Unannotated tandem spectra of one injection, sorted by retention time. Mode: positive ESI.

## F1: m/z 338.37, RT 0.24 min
108.943 (4), 123.158 (5), 141.979 (4), 149.193 (9), 153.037 (3), 155.879 (3), 163.147 (9), 170.133 (5), 177.174 (4), 184.225 (4), 205.228 (8), 209.144 (3), 226.213 (6), 240.249 (13), 254.291 (3), 268.201 (4), 303.285 (75), 321.249 (100)

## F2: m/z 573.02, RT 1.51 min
365.219 (31), 406.494 (5), 407.144 (4), 466.750 (5), 484.026 (3), 494.220 (3), 520.873 (4), 526.836 (100), 528.650 (3), 532.873 (4), 536.500 (5), 548.617 (5), 551.448 (8), 560.315 (5), 564.103 (3), 566.955 (12), 573.018 (3)

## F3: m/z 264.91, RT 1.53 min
84.997 (7), 126.979 (10), 144.992 (20), 146.971 (5), 162.972 (5), 174.097 (13), 184.095 (100), 191.034 (19), 204.854 (6), 219.099 (16), 236.025 (9), 244.869 (7), 246.077 (9), 246.813 (95), 249.288 (5), 256.178 (86), 257.829 (9), 258.886 (31)

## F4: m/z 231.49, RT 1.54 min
72.030 (4), 86.095 (7), 100.098 (13), 130.060 (13), 131.996 (3), 146.860 (5), 172.047 (5), 175.065 (17), 176.897 (12), 192.167 (3), 202.916 (100), 203.852 (12), 209.752 (4), 212.906 (17), 216.855 (4), 219.883 (25), 224.988 (7), 226.767 (11)

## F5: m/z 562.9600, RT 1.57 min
304.983 (16), 346.690 (8), 365.155 (100), 407.034 (63), 445.740 (15), 484.684 (9), 521.308 (11), 526.310 (30), 526.956 (62), 534.425 (14), 543.426 (14), 544.307 (8), 546.240 (10), 547.011 (9), 551.866 (20), 553.078 (9), 556.882 (20), 557.740 (12)

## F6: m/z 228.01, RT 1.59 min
95.964 (3), 142.046 (100), 216.977 (3), 217.888 (18), 222.823 (8)

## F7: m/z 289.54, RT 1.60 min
218.854 (11), 221.221 (11), 226.996 (18), 229.098 (14), 230.104 (55), 243.052 (24), 244.895 (17), 257.962 (11), 260.724 (60), 266.728 (72), 271.111 (20), 272.226 (13), 274.088 (100), 275.044 (48), 275.939 (12), 282.280 (18), 283.324 (92), 284.346 (30)

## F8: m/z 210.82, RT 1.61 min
69.972 (5), 125.042 (7), 134.069 (6), 150.134 (9), 155.015 (10), 162.817 (100), 168.816 (7), 170.058 (15), 174.056 (12), 174.833 (11), 182.820 (13), 185.186 (10), 188.853 (6), 190.926 (26), 193.164 (100), 193.990 (13), 198.833 (66), 207.252 (25)

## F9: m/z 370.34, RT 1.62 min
171.967 (28), 178.204 (29), 266.062 (52), 276.200 (27), 312.044 (47), 322.853 (26), 323.859 (23), 330.900 (48), 333.871 (68), 339.762 (43), 342.754 (36), 346.128 (36), 346.752 (94), 348.925 (64), 353.268 (23), 359.670 (32), 361.708 (100), 364.718 (69)

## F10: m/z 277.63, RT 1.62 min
139.971 (14), 148.173 (35), 180.895 (8), 200.838 (17), 215.755 (14), 233.063 (14), 242.230 (8), 245.213 (27), 248.960 (48), 250.234 (28), 251.780 (9), 255.225 (100), 259.034 (15), 260.139 (13), 262.704 (10), 266.803 (27), 270.715 (9), 274.759 (23)

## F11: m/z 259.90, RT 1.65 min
112.011 (5), 200.238 (3), 214.162 (24), 236.073 (40), 236.868 (100), 242.095 (5), 244.135 (10), 247.834 (4)

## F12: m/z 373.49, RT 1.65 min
226.764 (29), 252.221 (38), 270.825 (16), 312.130 (28), 315.807 (17), 326.956 (34), 329.808 (31), 332.225 (39), 334.790 (36), 336.777 (18), 344.799 (69), 348.194 (20), 349.271 (18), 356.727 (28), 358.686 (27), 361.059 (100), 365.971 (16), 367.409 (52)

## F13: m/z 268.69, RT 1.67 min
136.080 (26), 208.756 (26), 209.771 (4), 210.835 (12), 218.994 (3), 231.112 (3), 241.070 (4), 244.773 (20), 245.735 (100), 250.289 (5), 254.857 (5), 258.153 (3), 261.798 (3)

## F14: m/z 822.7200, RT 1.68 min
428.044 (37), 544.321 (36), 596.150 (25), 657.216 (29), 729.787 (100), 732.101 (30), 746.685 (97), 747.513 (36), 752.317 (37), 775.872 (32), 780.060 (47), 783.842 (48), 796.064 (58), 799.080 (25), 801.317 (47), 810.792 (81), 818.009 (33), 820.707 (35)

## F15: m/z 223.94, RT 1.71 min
218.145 (15), 218.861 (100)

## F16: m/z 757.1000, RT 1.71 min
667.763 (51), 678.359 (51), 680.917 (50), 697.282 (44), 708.081 (62), 715.442 (63), 730.064 (56), 732.587 (52), 735.882 (61), 737.277 (53), 738.664 (64), 742.470 (71), 743.773 (46), 746.395 (54), 747.773 (68), 749.784 (100), 752.568 (61), 755.461 (97)

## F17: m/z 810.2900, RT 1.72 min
582.023 (9), 707.763 (19), 714.880 (15), 723.362 (46), 733.074 (11), 735.272 (17), 740.756 (25), 749.333 (16), 761.880 (35), 767.431 (55), 774.937 (15), 777.970 (30), 785.110 (10), 791.879 (62), 797.797 (100), 798.719 (28), 799.562 (53), 800.325 (28)

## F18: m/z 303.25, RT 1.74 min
215.205 (5), 222.049 (4), 232.197 (4), 244.121 (100), 258.258 (3), 259.708 (3), 263.995 (21), 288.085 (12)

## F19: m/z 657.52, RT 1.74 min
493.938 (29), 527.083 (33), 551.033 (16), 588.975 (27), 591.260 (14), 596.309 (57), 612.280 (92), 613.908 (22), 616.911 (56), 627.792 (42), 628.487 (60), 630.735 (24), 632.022 (15), 634.386 (23), 639.368 (100), 641.718 (25), 649.888 (35), 650.680 (23)

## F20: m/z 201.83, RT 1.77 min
59.937 (4), 97.890 (3), 142.003 (23), 143.033 (17), 166.053 (8), 176.826 (7), 184.098 (100), 186.073 (6), 189.828 (22), 196.026 (6), 196.847 (4)

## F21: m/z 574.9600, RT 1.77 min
366.421 (59), 408.034 (58), 512.801 (30), 525.584 (100), 527.636 (61), 529.253 (40), 531.883 (40), 537.087 (32), 542.316 (41), 547.735 (30), 551.754 (65), 553.209 (71), 554.030 (30), 555.422 (100), 556.504 (43), 562.716 (61), 564.276 (50), 566.367 (60)

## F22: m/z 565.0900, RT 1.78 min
365.112 (100), 367.033 (47), 406.911 (16), 408.928 (24), 482.911 (8), 496.249 (10), 514.445 (9), 526.846 (79), 528.765 (31), 529.369 (11), 538.501 (10), 540.694 (8), 545.607 (15), 549.580 (9), 552.462 (12), 558.912 (10), 561.692 (9), 563.183 (9)

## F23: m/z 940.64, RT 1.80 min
870.053 (22), 881.802 (48), 901.055 (18), 917.913 (62), 921.867 (100), 933.536 (43)

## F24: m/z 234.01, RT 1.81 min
69.898 (6), 105.083 (11), 128.894 (17), 130.857 (9), 139.878 (26), 142.933 (10), 159.891 (8), 178.211 (9), 188.091 (100), 189.098 (28), 190.157 (66), 210.263 (27), 210.884 (39), 216.132 (39), 223.036 (19), 223.822 (6), 225.759 (27), 231.857 (40)

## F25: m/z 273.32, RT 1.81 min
126.054 (4), 128.082 (8), 227.164 (100), 228.081 (8), 255.161 (4), 258.720 (10)

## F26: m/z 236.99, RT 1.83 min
87.030 (4), 100.024 (6), 129.143 (5), 144.016 (6), 145.085 (4), 209.147 (7), 212.850 (4), 213.919 (14), 219.049 (11), 222.087 (11), 222.781 (100), 226.936 (5)

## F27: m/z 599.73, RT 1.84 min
510.928 (37), 518.078 (92), 518.768 (100), 528.427 (49), 552.887 (65), 553.490 (53), 561.904 (72), 570.231 (91), 575.194 (62), 576.415 (92), 578.846 (53), 579.745 (58), 580.629 (50), 583.985 (93), 591.359 (62), 595.982 (80), 597.234 (78), 598.060 (61)

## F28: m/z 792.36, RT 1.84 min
610.858 (33), 650.589 (53), 664.249 (26), 710.578 (55), 714.061 (26), 727.113 (36), 729.436 (13), 732.970 (27), 742.022 (15), 748.747 (45), 751.018 (58), 752.645 (65), 765.213 (89), 768.083 (41), 769.589 (39), 776.900 (41), 784.543 (100), 786.224 (90)

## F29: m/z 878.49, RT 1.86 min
539.037 (27), 714.125 (27), 715.000 (49), 784.176 (32), 790.733 (80), 798.930 (90), 810.842 (18), 826.634 (100), 831.441 (62), 837.553 (15), 842.366 (87), 843.241 (50), 847.803 (93), 855.719 (73), 860.072 (55), 869.853 (19), 872.774 (54), 876.180 (90)

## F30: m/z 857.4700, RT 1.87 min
695.092 (31), 728.407 (58), 748.580 (77), 769.592 (28), 781.357 (6), 782.741 (13), 789.486 (26), 792.721 (28), 800.698 (29), 810.498 (82), 817.204 (92), 825.368 (40), 832.077 (100), 842.875 (47), 850.715 (26), 851.916 (65)

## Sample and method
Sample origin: Hyalidium penicilliforme
Instrument: LTQ Advantage Max spectrometer
Method: LTQ Advantage Max
Title: Cyanobacteria, Hyalidium penicilliforme
Accession: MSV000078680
